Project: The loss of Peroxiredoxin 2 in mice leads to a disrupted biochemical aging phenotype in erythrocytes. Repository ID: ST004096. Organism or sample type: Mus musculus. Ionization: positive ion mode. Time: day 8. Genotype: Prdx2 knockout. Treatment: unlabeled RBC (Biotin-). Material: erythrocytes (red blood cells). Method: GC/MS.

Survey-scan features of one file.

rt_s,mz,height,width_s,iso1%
1026,489.1,8.8e4,1,35
1026,253.1,8.5e4,4,-
1026,328.2,9.0e4,2,-
1027,75.3,1.3e5,2,-
1027,249.2,1.2e5,2,-
1027,197.1,8.9e4,3,24
1027,202.9,8.0e4,3,-
1027,117.0,7.8e4,2,-
1028,340.2,9.8e4,2,-
1028,399.1,8.4e4,4,-
1028,210.2,7.9e4,3,-
1028,119.1,9.4e4,7,-
1029,205.3,1.5e5,7,-
1029,134.1,7.3e4,2,-
1030,280.1,1.8e5,2,-
1030,133.1,2.3e5,10,-
1030,194.0,7.6e4,2,-
1030,72.2,1.6e5,4,-
1030,342.2,1.4e5,2,-
1031,415.5,8.8e4,2,-
1031,327.0,1.9e5,3,-
1031,324.6,9.4e4,2,-
1031,354.4,7.5e4,2,-
1031,343.1,1.7e5,3,-
1031,340.1,8.2e4,4,-
1032,267.2,1.5e5,3,-
1032,146.3,8.1e4,3,-
1032,105.1,7.0e4,2,-
1032,253.1,7.3e4,2,-
1032,95.8,2.4e5,2,-
1032,268.1,9.4e4,2,-
1032,130.9,8.1e4,1,-
1033,295.1,7.4e4,3,-
1033,163.1,8.1e4,6,-
1034,401.1,9.0e4,8,37
1034,430.1,1.1e5,3,-
1034,197.3,7.1e4,5,-
1035,325.3,8.7e4,1,-
1035,279.5,1.0e5,3,-
1035,119.0,9.9e4,10,-
1035,145.7,9.2e4,3,-
1035,251.1,9.9e4,6,-
1035,279.9,9.8e4,4,-
1036,96.1,2.5e5,6,-
1036,428.6,9.0e4,3,-
1036,203.9,1.0e5,2,-
1036,219.1,7.7e4,3,-
1037,210.1,8.1e4,4,-
1037,148.2,1.1e5,4,-
1037,266.6,1.0e5,3,-
1037,135.1,1.1e5,5,-
1038,267.1,1.7e5,8,-
1038,429.2,2.0e5,11,-
1038,204.6,1.4e5,6,-
1038,356.1,1.0e5,1,-
1038,146.0,7.6e4,2,-
1039,265.0,1.6e5,6,-
1039,415.2,1.1e5,3,-
1039,428.7,9.9e4,2,-
1039,190.2,1.1e5,2,-
1039,357.1,7.1e4,2,-
1040,55.2,7.1e4,2,-
1040,146.3,1.1e5,2,-
1040,72.0,8.4e4,1,-
1040,328.1,8.4e4,4,-
1040,269.1,7.6e4,1,-
1040,179.0,7.5e4,3,-
1040,221.4,1.3e5,3,-
1041,249.1,1.2e5,9,-
1041,340.4,1.1e5,2,-
1041,339.4,7.4e4,3,-
1041,177.0,1.1e5,2,-
1041,77.1,7.7e4,6,-
1041,190.2,7.6e4,1,-
1041,117.3,7.4e4,2,-
1042,96.5,1.6e5,1,-
1042,356.2,7.5e4,2,-
1042,266.1,8.1e4,5,-
1043,428.5,1.0e5,1,-
1043,415.8,8.5e4,2,-
1043,206.2,3.3e5,8,-
1043,326.1,1.1e5,2,-
1043,163.0,8.5e4,4,-
1044,190.7,1.7e5,1,-
1044,279.1,1.1e5,2,-
1044,204.0,8.0e4,2,-
1044,311.3,2.7e5,2,-
1044,312.3,1.0e5,2,-
1044,71.1,7.3e4,2,-
1044,239.2,7.1e4,1,-
1044,342.1,2.4e5,4,-
1044,401.1,8.7e4,4,22
1044,129.1,7.4e4,3,-
1045,197.2,8.6e4,4,-
1045,265.2,2.1e5,3,-
1045,430.1,8.5e4,3,-
1045,355.1,1.8e5,5,-
1045,327.3,9.8e4,3,-
1045,253.1,8.2e4,3,-
1046,219.1,9.2e4,3,-
